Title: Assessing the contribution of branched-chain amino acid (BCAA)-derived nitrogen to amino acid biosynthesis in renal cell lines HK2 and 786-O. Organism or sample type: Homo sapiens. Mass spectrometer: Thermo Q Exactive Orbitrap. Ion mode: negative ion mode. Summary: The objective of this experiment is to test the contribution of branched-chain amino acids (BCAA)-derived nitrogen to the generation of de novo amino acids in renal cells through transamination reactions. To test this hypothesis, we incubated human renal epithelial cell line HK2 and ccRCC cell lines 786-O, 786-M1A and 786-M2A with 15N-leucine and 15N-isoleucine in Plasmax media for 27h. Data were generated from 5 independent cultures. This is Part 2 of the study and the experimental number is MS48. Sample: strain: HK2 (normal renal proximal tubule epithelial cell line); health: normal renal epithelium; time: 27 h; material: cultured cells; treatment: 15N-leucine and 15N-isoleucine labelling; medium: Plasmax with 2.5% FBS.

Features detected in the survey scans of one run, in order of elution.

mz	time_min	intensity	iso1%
97.983	17.77	2.9e5	-
288.874	17.77	2.9e5	-
404.825	17.77	2.8e5	-
676.690	17.77	2.7e5	-
662.715	17.77	2.1e5	-
119.001	17.77	2.1e5	-
534.769	17.77	1.8e5	-
490.779	17.77	1.7e5	-
269.879	17.77	1.7e5	-
398.790	17.77	1.6e5	-
504.755	17.77	1.6e5	-
194.907	17.79	8.0e5	-
202.939	17.79	4.7e5	-
216.915	17.79	3.7e5	-
278.880	17.79	3.2e5	-
141.973	17.79	3.1e5	-
344.852	17.79	2.9e5	-
570.726	17.79	2.7e5	-
102.056	17.79	2.3e5	-
289.898	17.79	1.6e5	-
488.807	17.79	1.6e5	-
366.868	17.79	1.4e5	-
616.752	17.79	1.4e5	-
204.943	17.79	1.2e5	-
183.965	17.79	1.1e5	-
196.905	17.79	1.1e5	-
204.882	17.79	9.1e4	-
244.865	17.79	6.5e4	-
236.860	17.81	6.8e5	-
320.842	17.81	4.8e5	-
282.886	17.81	4.1e5	-
154.915	17.81	3.9e5	-
206.916	17.81	3.5e5	-
464.762	17.81	3.5e5	-
384.815	17.81	3.2e5	-
238.897	17.81	2.5e5	-
174.917	17.81	1.9e5	-
200.902	17.81	1.8e5	-
240.889	17.81	1.7e5	-
358.798	17.81	1.7e5	-
201.945	17.81	1.5e5	-
196.866	17.81	1.4e5	-
238.858	17.81	1.4e5	-
282.902	17.81	1.4e5	-
610.718	17.81	1.2e5	-
466.760	17.81	1.1e5	-
360.835	17.81	9.7e4	-
84.009	17.83	6.7e5	-
162.947	17.83	4.4e5	-
278.851	17.83	2.1e5	-
204.923	17.83	1.9e5	-
548.744	17.83	1.9e5	-
260.905	17.83	1.8e5	-
100.975	17.83	1.6e5	-
232.924	17.83	1.4e5	-
123.980	17.83	8.8e4	-
172.925	17.83	7.8e4	-
94.993	17.86	7.1e5	-
140.965	17.86	1.9e5	-
117.962	17.86	1.6e5	-
136.962	17.86	1.3e5	-
114.980	17.86	9.2e4	-
420.799	17.86	8.4e4	-
426.795	17.86	7.1e4	-
152.035	17.88	2.2e5	-
150.962	17.88	2.0e5	-
158.949	17.88	1.3e5	-
360.826	17.88	1.0e5	-
322.840	17.88	8.8e4	-
306.896	17.88	8.8e4	-
320.833	17.88	7.6e4	-
156.913	17.88	7.0e4	-
298.860	17.88	6.1e4	-
238.888	17.90	5.3e5	-
123.901	17.90	4.5e5	-
254.862	17.90	9.5e4	-
304.860	17.90	9.4e4	-
116.963	17.90	7.9e4	-
145.050	17.90	6.3e4	-
134.925	17.90	5.5e4	-
172.916	17.92	4.9e5	-
107.934	17.92	3.9e5	-
116.928	17.92	3.5e5	-
200.932	17.92	8.1e4	-
100.997	17.92	8.1e4	-
93.018	17.92	6.0e4	-
138.019	17.96	5.6e5	-
194.868	17.96	1.6e5	-
216.930	17.96	8.9e4	-
156.939	17.96	7.8e4	-
105.936	17.99	8.0e5	-
118.951	17.99	1.4e5	-
130.963	17.99	5.7e4	-
134.985	18.03	1.4e5	-
101.980	18.05	2.9e5	-
114.936	18.07	6.2e4	-
219.186	18.09	7.1e4	-
178.975	18.09	6.3e4	-
123.902	18.11	6.1e5	-
76.970	18.11	1.7e5	-
